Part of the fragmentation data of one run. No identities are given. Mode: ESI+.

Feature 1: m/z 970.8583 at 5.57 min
strong (>30%): 136.0736 169.1313 183.1467 211.1413 219.0768 231.1671 339.1980 344.1225 410.2348 441.3008 656.2977 670.3824 730.9417 916.4457

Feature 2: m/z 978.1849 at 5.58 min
strong (>30%): 86.0952 169.1313 183.1471 211.1412 219.0762 231.1683 247.0716 339.1978 344.1213 410.2333 441.3013 656.2968 896.1612 896.4944

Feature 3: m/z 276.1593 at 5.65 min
strong (>30%): 104.0521 133.0300 150.0563
medium (5-30%): 87.0265 102.0536 127.1100 134.0352 149.0095 152.0519 152.1408 182.1515 219.0854 228.1553 237.0990

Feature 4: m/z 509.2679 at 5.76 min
strong (>30%): 120.0785 136.0741 171.1467 219.1464 235.1407 247.1419 283.1398 311.1357
medium (5-30%): 199.1446 220.1470 248.1439 263.1335 284.1418 312.1385

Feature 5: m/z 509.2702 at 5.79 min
strong (>30%): 120.0793 136.0740 219.1452 283.1424
medium (5-30%): 72.0797 121.0827 171.1462 199.1401 235.1405 247.1398 248.1443 263.1363 284.1421 311.1353

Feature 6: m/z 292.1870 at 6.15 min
strong (>30%): 120.0795 245.1019
medium (5-30%): 121.0825 166.0833 209.0809 227.0928
weak (<5%): 263.1154

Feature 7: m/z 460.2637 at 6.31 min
strong (>30%): 119.0840 135.0780
medium (5-30%): 107.0831 120.0888 129.0508
weak (<5%): 111.0440 281.1362 342.1887

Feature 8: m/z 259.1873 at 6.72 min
strong (>30%): 101.0584 111.0425 129.0530
medium (5-30%): 83.0481 102.0622 112.0451 147.0643
weak (<5%): 71.0865 130.0563

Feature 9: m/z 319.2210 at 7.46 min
strong (>30%): 275.1496 319.2214
medium (5-30%): 239.1288 257.1424 276.1526 293.1617

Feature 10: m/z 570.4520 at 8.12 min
strong (>30%): 89.0601 133.0845 371.2215
medium (5-30%): 177.1089 239.1438

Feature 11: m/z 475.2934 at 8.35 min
strong (>30%): 251.0455 307.1064 363.1678
medium (5-30%): 147.1151 252.0495 308.1092 364.1697 419.2292
weak (<5%): 365.1755

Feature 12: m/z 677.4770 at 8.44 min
strong (>30%): 677.4764
medium (5-30%): 677.3658

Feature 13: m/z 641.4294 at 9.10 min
strong (>30%): 641.4276
medium (5-30%): 117.0873 283.2650

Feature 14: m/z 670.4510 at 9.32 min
strong (>30%): 670.4511
weak (<5%): 186.1237 667.3975

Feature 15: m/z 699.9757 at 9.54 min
strong (>30%): 699.9702
medium (5-30%): 505.3320

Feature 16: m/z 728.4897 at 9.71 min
strong (>30%): 728.4930
weak (<5%): 175.1331 447.2956 594.9612 621.4136

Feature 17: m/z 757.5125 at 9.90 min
strong (>30%): 757.5157
medium (5-30%): 157.1033 755.4476
weak (<5%): 175.1286 505.3335

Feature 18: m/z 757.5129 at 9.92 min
strong (>30%): 757.5141
weak (<5%): 117.0893 175.1322 184.0722 233.1733 389.2489 505.3307 621.4114 679.4539 737.5001

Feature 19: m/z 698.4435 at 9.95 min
strong (>30%): 698.4484
medium (5-30%): 675.9390
weak (<5%): 649.4128 675.4444 675.9716

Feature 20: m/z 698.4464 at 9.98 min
strong (>30%): 698.4454
medium (5-30%): 87.0444 675.4452
weak (<5%): 652.4252 675.9404

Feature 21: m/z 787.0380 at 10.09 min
strong (>30%): 787.0344
medium (5-30%): 184.0713 785.5280
weak (<5%): 117.0875 447.2806 737.5087

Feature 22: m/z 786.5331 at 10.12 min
strong (>30%): 786.5352
weak (<5%): 117.0919 447.2905 505.3350 563.3729 621.4164 679.4555

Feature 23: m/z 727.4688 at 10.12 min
strong (>30%): 727.4661
medium (5-30%): 704.4619
weak (<5%): 417.2462 704.9498 725.4918

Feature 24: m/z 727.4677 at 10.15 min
strong (>30%): 727.4668
weak (<5%): 87.0451 475.2997

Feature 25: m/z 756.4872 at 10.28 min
strong (>30%): 756.4874
medium (5-30%): 475.2818 733.9875
weak (<5%): 87.0424 200.1198 229.1434 533.3257 591.3707 707.4506 733.4771

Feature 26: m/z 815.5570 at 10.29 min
strong (>30%): 815.5566
weak (<5%): 175.1299 184.0745 186.1227 389.2571

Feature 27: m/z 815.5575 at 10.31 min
strong (>30%): 815.5548
weak (<5%): 99.0802 117.0921 186.1218 389.2574 447.2903 505.3356 563.3760 621.4149 737.4908

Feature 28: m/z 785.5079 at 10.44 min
strong (>30%): 785.5084
weak (<5%): 87.0446 184.0741 200.1205 417.2481 475.2957 533.3159 649.4107 707.4402 762.5092 763.5137 765.4860

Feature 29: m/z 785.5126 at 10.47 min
strong (>30%): 785.5085
medium (5-30%): 533.3301 763.0114
weak (<5%): 87.0409 184.0704 229.1472 284.8088 417.2449 475.2916 762.5094

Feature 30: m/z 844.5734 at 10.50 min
strong (>30%): 844.5760
weak (<5%): 117.0913 215.1421 389.2535 447.3040 505.3288 563.3798 679.4646

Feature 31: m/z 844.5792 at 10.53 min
strong (>30%): 844.5776
weak (<5%): 117.0928 157.1198 215.1464 233.1779 273.1862 389.2455 447.2923 505.3330 563.3766 621.4172 679.4548 737.5008

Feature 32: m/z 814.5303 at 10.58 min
strong (>30%): 814.5276
weak (<5%): 475.2918 591.3657 707.4497 791.5300 792.0315

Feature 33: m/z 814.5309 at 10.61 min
strong (>30%): 814.5298
weak (<5%): 200.1225 417.2458 475.2848 533.3295 591.3672 649.4208 707.4449 765.4834 792.5286

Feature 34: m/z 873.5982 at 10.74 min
strong (>30%): 873.6008
medium (5-30%): 447.2938
weak (<5%): 175.1338 186.1228 190.9038 206.1418 215.1449 389.2457 505.3292 563.3718 621.4113 622.4117 679.4582 737.4684

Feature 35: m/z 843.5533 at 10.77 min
strong (>30%): 843.5524
weak (<5%): 87.0441 99.0800 157.1225 200.1185 475.2839 533.3286 591.3090 591.3627 591.3950 649.4008 765.4956 820.5521 841.0707

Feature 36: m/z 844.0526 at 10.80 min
strong (>30%): 844.0530
medium (5-30%): 475.2823 591.3662
weak (<5%): 157.1214 200.1182 533.3254 592.3710 649.4083 707.4510 820.5581 821.0475 823.5383 824.5686 841.5709

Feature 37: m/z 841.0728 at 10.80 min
strong (>30%): 475.2874 533.3238 591.3741 649.4127 707.4545 821.0305

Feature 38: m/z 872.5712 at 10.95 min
strong (>30%): 872.5714
weak (<5%): 99.0812 258.1623 417.2388 533.3250 591.3694 649.4161 650.4134 707.4465 708.4487 765.4894 823.5470 849.5856 870.6044

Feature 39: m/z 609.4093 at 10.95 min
strong (>30%): 609.4096
medium (5-30%): 236.2351
weak (<5%): 409.2704 447.2957 505.3371

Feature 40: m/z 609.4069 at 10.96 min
strong (>30%): 609.4101
weak (<5%): 389.2495 447.2953 448.2924 467.8150

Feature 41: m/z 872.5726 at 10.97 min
strong (>30%): 872.5723
weak (<5%): 87.0443 190.9040 200.1208 229.1403 475.2891 591.3709 649.4147 707.4548 765.4760 823.5370 849.5768 870.1021 870.5906

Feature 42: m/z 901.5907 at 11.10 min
strong (>30%): 901.5925
weak (<5%): 87.0452 359.2011 475.2882 476.2877 533.3272 591.3715 649.4093 707.4547 765.5096 823.5418 879.0963 899.1200 899.6077

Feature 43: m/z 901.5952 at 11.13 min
strong (>30%): 901.5947
medium (5-30%): 591.3736 707.4504
weak (<5%): 87.0452 99.0804 157.1239 203.1257 417.2426 475.2832 533.3297 592.3765 765.4885 881.5858 899.6174

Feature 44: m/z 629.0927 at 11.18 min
strong (>30%): 629.0919
weak (<5%): 117.0904 389.2506 447.2865 505.3282 563.3749 585.5181 586.5242 621.4070

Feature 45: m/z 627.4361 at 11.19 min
strong (>30%): 624.0331
medium (5-30%): 389.2366 438.2797 447.2906 467.8130 505.3348 554.3727 563.3743 621.4139 624.3803 625.0325 625.4013

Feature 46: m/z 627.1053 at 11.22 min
strong (>30%): 624.0298
medium (5-30%): 409.2677 438.2890 447.2910 467.2995 496.3268 505.3346 542.0103 563.3870 621.4178 623.0305 624.3821 625.0391 625.3829

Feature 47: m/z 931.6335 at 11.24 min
strong (>30%): 931.6321
weak (<5%): 157.1198 186.1251 200.1196 389.2491 533.3256 563.3610 591.3590 679.4659 707.4594 737.4904 823.5323

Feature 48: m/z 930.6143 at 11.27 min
strong (>30%): 930.6157
medium (5-30%): 475.2858
weak (<5%): 99.0819 200.1183 417.2496 533.3317 591.3732 649.4114 707.4442 765.4952 766.4976 823.5332 928.1320 928.6309

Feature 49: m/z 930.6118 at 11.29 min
strong (>30%): 930.6139
weak (<5%): 87.0436 203.1277 417.2435 475.2859 533.3163 591.3695 649.4070 650.4130 707.4469 765.4951 823.5385 881.5751 907.6226

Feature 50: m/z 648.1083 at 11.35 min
strong (>30%): 648.1040
medium (5-30%): 135.0030 496.3352

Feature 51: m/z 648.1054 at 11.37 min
strong (>30%): 648.1025
medium (5-30%): 389.2523 563.3757
weak (<5%): 409.2689 438.2787 447.2838

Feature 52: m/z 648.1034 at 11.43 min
strong (>30%): 648.1018
weak (<5%): 117.0901 331.2057 389.2492 409.7674 438.2819 447.2941 468.3118 505.3337 563.3722 632.0896

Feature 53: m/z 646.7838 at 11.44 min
strong (>30%): 117.0909 175.1318 176.0681 184.8866 389.2449 438.2895 447.2912 467.3104 505.3278 525.3495 632.4249 633.0922

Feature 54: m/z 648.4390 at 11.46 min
strong (>30%): 648.4382
weak (<5%): 176.0633 351.2236 380.2450 380.7434 389.2451 438.2866 438.7947 447.2878 475.2847 496.3264 563.3846 632.4186 632.7546

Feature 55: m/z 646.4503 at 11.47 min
strong (>30%): 176.0653 186.1252 342.2218 389.2505 438.2856 447.2918 467.3048 475.2858 496.3203 563.3721 591.3670 621.4183 632.4304 632.7458

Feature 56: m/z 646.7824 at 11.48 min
strong (>30%): 117.0907 175.1327 351.2202 371.2491 380.2468 380.7451 389.2523 409.7743 467.3136 496.3344 533.3317 563.3596 632.0828 632.4213

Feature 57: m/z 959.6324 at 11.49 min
strong (>30%): 959.6379
weak (<5%): 99.0793 117.0899 200.1188 417.2449 475.2809 591.3737 649.4165 707.4568 708.4448 765.4968 823.5458 957.1669 957.6460

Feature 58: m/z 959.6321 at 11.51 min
strong (>30%): 959.6334
medium (5-30%): 533.3205 957.6589
weak (<5%): 87.0437 200.1214 203.1264 475.2892 591.3691 649.4085 707.4550 765.5073 823.5196 939.6199 957.1651

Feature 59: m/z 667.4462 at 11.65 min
strong (>30%): 667.4431
medium (5-30%): 651.4305
weak (<5%): 158.0181 176.0653 438.2921 467.3087 505.3246 510.3259 621.4099 649.4158 651.7621

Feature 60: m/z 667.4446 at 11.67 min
strong (>30%): 667.4433
weak (<5%): 359.1927 409.2707 417.2411 438.2833 467.3101 481.3042 481.8036 533.3232 568.3712 649.3969 651.4340 651.7673 652.1124

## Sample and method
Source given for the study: food metagenome
Mass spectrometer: maXis
Setting: solid material, frozen
Material: Cheese_cow_semi_hard_or_soft
Extract: ethanol-water (19:1)
Method: C18 reverse phase UHPLC, ESI positive, Bruker maXis impact HD
Data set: GFOP - Food - Beverage - Data set 1
